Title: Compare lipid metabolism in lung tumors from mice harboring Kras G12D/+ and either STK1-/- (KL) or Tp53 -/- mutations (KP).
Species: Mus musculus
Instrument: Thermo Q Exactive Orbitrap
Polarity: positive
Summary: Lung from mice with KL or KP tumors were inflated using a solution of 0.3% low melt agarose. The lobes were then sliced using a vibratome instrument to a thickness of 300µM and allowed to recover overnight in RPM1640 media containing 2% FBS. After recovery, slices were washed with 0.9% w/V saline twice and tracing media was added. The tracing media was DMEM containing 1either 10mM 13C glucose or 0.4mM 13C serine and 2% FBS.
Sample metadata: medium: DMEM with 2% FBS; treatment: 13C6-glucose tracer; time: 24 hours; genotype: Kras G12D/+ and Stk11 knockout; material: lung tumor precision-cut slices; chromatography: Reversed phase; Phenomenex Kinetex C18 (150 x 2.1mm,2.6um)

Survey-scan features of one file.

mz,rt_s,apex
550.491,908,1.1e6
1322.264,908,1.1e6
967.758,908,2.1e6
640.661,908,1.4e6
742.635,908,1.0e6
1480.359,908,1.0e6
1477.349,908,9.4e5
935.789,909,7.4e6
770.650,909,5.6e6
969.764,909,3.9e6
538.528,909,1.3e6
644.674,909,9.9e5
1532.397,909,9.6e5
671.715,909,8.9e5
660.678,909,8.7e5
608.634,909,1.0e6
556.530,911,8.8e6
937.796,912,8.0e6
871.746,912,2.9e6
936.792,912,2.8e6
894.704,912,2.3e6
983.876,912,8.6e5
1356.369,912,8.4e5
677.664,912,1.5e6
658.650,913,2.3e6
599.503,913,2.1e6
895.707,913,1.1e6
676.660,914,4.3e6
881.758,914,4.2e6
1350.373,914,3.8e6
846.695,914,3.0e6
904.775,914,2.6e6
565.555,914,1.0e6
940.808,914,9.2e5
887.747,914,4.0e6
956.767,914,2.2e6
1467.007,914,2.1e6
865.765,914,1.6e6
922.726,914,1.3e6
919.717,914,1.3e6
